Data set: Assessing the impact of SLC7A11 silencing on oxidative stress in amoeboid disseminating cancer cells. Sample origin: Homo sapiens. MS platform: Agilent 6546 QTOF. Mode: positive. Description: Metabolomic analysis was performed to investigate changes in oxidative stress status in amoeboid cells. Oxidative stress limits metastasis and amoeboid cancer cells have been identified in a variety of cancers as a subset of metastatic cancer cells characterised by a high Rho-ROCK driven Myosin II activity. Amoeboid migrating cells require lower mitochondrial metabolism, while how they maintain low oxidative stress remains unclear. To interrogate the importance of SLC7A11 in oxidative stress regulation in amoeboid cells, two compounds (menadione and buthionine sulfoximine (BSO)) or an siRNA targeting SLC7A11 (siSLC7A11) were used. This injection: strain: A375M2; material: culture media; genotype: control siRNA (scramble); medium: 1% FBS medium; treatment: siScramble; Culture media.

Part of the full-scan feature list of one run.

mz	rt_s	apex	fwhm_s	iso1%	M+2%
167.092	211	3.2e4	3	-	-
657.112	211	2.5e4	3	-	-
156.076	211	2.2e4	4	-	-
171.075	211	2.1e4	4	-	-
158.117	211	1.5e4	4	-	-
101.016	211	1.4e4	4	-	-
170.116	211	1.4e4	4	-	-
125.070	211	1.3e4	4	-	-
185.037	211	1.1e4	6	-	-
568.183	211	7.8e3	6	-	-
132.065	211	7.3e3	4	-	-
130.049	212	4.5e4	9	-	-
361.080	212	4.1e4	7	-	-
344.103	212	3.5e4	4	-	-
412.086	212	3.5e4	8	13	-
199.106	212	3.1e4	4	-	-
112.050	212	1.7e4	5	-	-
206.051	212	1.6e4	3	-	-
165.025	212	1.5e4	6	-	-
102.054	212	1.3e4	8	-	-
224.062	212	1.2e4	4	-	-
281.123	212	1.1e4	6	-	-
427.090	212	1.1e4	6	-	-
155.081	212	9.4e3	8	-	-
112.075	212	7.8e3	9	-	-
233.057	212	7.8e3	7	-	-
143.081	212	6.7e3	9	-	-
180.035	213	3.9e4	9	-	-
311.093	213	3.0e4	7	13	-
231.042	213	2.1e4	10	-	-
238.023	213	1.7e4	10	-	-
134.048	213	1.5e4	7	-	-
204.122	213	1.5e4	7	-	-
248.062	213	9.8e3	7	-	-
199.070	213	8.4e3	12	-	-
294.067	213	8.1e3	7	-	-
133.053	213	6.6e3	9	-	-
1546.395	214	9.6e3	5	88	51
318.078	214	6.4e3	8	-	-
272.170	215	2.3e4	14	-	-
142.031	215	1.1e4	7	-	-
1546.893	215	8.8e3	5	96	-
246.045	215	7.8e3	7	-	-
309.077	215	6.2e3	8	-	-
273.162	216	3.9e4	11	12	-
226.154	216	3.4e4	10	15	-
255.132	216	3.1e4	10	16	-
1237.818	216	1.9e4	6	221	-
541.128	216	1.6e4	8	25	-
181.096	216	1.6e4	11	-	-
559.139	216	1.3e4	8	-	-
781.214	216	1.2e4	8	26	-
1248.310	216	1.1e4	6	111	-
1240.317	216	9.1e3	8	34	-
1236.317	216	7.1e3	8	-	-
1259.300	217	4.6e4	5	53	31
314.206	217	2.4e4	7	23	-
229.153	217	1.6e4	6	18	-
204.133	217	1.3e4	9	-	-
679.188	217	1.3e4	8	-	-
1259.802	217	8.9e3	5	51	21
623.160	217	8.6e3	9	-	-
616.159	217	8.2e3	9	51	-
1275.264	217	7.9e3	5	-	-
267.143	217	6.7e3	6	-	-
1275.282	217	6.4e3	6	-	-
106.064	218	4.1e4	6	-	-
170.080	218	2.6e4	8	11	-
1281.281	218	2.1e4	5	62	27
123.067	218	1.8e4	7	-	-
262.127	218	1.5e4	7	19	-
1270.287	218	8.8e3	5	85	-
107.072	218	8.2e3	7	-	-
105.044	218	7.6e3	6	-	-
122.059	218	7.1e3	8	-	-
1297.248	218	6.7e3	5	42	-
100.021	219	4.3e4	8	6	5
146.026	219	3.8e4	7	11	-
640.144	219	3.1e4	8	-	-
1303.262	219	1.1e4	6	71	33
623.135	219	8.4e3	7	32	-
137.046	219	7.6e3	10	-	-
192.031	220	1.8e4	7	-	-
682.097	220	7.6e3	6	-	-
214.013	221	2.8e4	7	-	-
679.092	221	2.7e4	12	27	18
235.995	221	1.8e4	7	-	-
662.125	221	8.9e3	9	-	-
898.111	221	8.0e3	7	39	33
239.105	221	7.1e3	15	-	-
257.977	222	3.1e4	7	10	-
158.018	222	1.0e4	8	-	-
192.006	222	8.0e3	7	-	-
920.093	222	6.7e3	7	-	-
707.090	223	3.5e4	7	23	14
701.075	223	2.3e4	9	24	15
241.117	223	2.2e4	8	-	-
118.085	223	2.1e4	17	-	-
314.083	223	1.5e4	10	21	-
723.056	223	1.1e4	12	22	-
241.153	223	7.9e3	11	-	-
369.038	223	6.5e3	6	-	-
197.127	223	6.1e3	7	-	-
729.072	224	1.3e4	10	31	-
196.115	224	8.8e3	10	-	-
283.138	224	7.1e3	8	-	-
175.118	225	9.5e3	20	-	-
257.133	225	8.7e3	11	-	-
216.053	225	8.1e3	11	-	-
169.057	225	6.8e3	11	-	-
132.986	226	7.5e3	9	-	-
273.110	227	3.1e4	10	-	-
156.032	227	2.9e4	12	-	-
295.092	227	2.1e4	10	15	-
176.038	228	2.1e4	11	-	-
431.067	228	1.3e4	9	24	-
279.115	228	1.2e4	9	16	14
383.113	228	1.1e4	11	-	-
292.006	228	9.6e3	12	-	-
219.025	228	9.0e3	11	-	-
434.152	228	8.0e3	9	-	-
270.024	229	1.2e4	11	17	-
140.067	229	8.0e3	11	-	-
204.055	231	9.9e3	12	-	-
333.008	232	1.2e4	18	-	-
104.106	233	2.3e4	24	-	-
158.995	233	8.5e3	16	-	-
144.047	235	1.5e4	22	-	-
122.070	238	4.1e4	23	-	-
214.917	238	1.4e4	14	-	-
922.004	240	8.0e3	19	-	-
257.977	240	7.0e3	10	-	-
100.021	241	3.2e4	7	9	7
146.026	242	2.4e4	8	-	-
196.906	242	9.2e3	12	-	-
246.933	243	8.8e3	12	-	-
158.960	244	2.4e4	11	-	-
176.970	244	7.7e3	11	-	-
218.938	245	1.5e4	17	-	-
110.975	245	1.2e4	14	-	-
167.092	245	1.1e4	11	-	-
154.965	245	8.5e3	4	-	-
657.112	246	3.3e4	6	16	15
316.122	246	2.7e4	4	-	-
685.108	246	2.4e4	7	31	-
199.106	246	2.4e4	5	-	-
128.985	246	2.2e4	6	-	-
361.079	246	1.7e4	5	-	-
180.035	246	1.4e4	5	-	-
100.990	246	1.2e4	3	-	-
182.051	246	1.2e4	7	-	-
311.093	246	1.2e4	8	-	-
231.042	246	1.1e4	5	-	-
310.107	246	7.0e3	22	-	-
281.123	247	4.8e4	6	17	-
181.096	247	4.4e4	6	-	-
490.121	247	3.1e4	5	17	12
618.162	247	3.1e4	5	-	-
286.174	247	2.8e4	7	19	-
601.153	247	2.2e4	5	24	16
569.181	247	2.0e4	4	26	-
1259.300	247	2.0e4	3	-	-
362.194	247	1.8e4	5	-	-
1237.318	247	1.7e4	4	-	-
412.086	247	1.4e4	7	-	-
541.128	247	1.2e4	4	24	-
640.145	247	1.2e4	9	-	-
254.148	247	1.1e4	6	-	-
1281.280	247	9.9e3	4	-	-
352.160	247	9.7e3	5	-	-
111.007	247	8.6e3	5	-	-
147.112	247	8.0e3	5	-	-
158.117	247	7.8e3	6	-	-
112.075	247	7.6e3	10	-	-
112.050	247	6.7e3	7	-	-
871.117	247	6.6e3	6	-	-
849.138	247	6.5e3	4	43	-
110.096	247	6.3e3	6	-	-
160.133	247	6.2e3	4	-	-
890.315	248	2.6e4	4	-	-
235.117	248	2.6e4	6	17	-
204.122	248	2.5e4	6	-	-
508.148	248	1.5e4	5	-	-
502.131	248	1.4e4	5	25	-
543.311	248	1.2e4	4	-	-
640.143	248	1.1e4	6	-	-
912.291	248	1.0e4	4	-	-
102.091	248	7.9e3	6	-	-
934.277	248	6.9e3	4	-	-
227.138	248	6.5e3	6	-	-
781.214	248	6.3e3	6	-	-
722.152	248	6.2e3	5	39	-
150.056	249	4.2e4	6	9	11
215.015	249	4.0e4	6	7	-
423.005	249	2.8e4	6	18	-
451.004	249	1.6e4	5	-	-
245.148	249	1.6e4	9	18	-
202.179	249	1.1e4	5	-	-
210.141	249	1.0e4	8	-	-
380.030	249	7.3e3	5	-	-
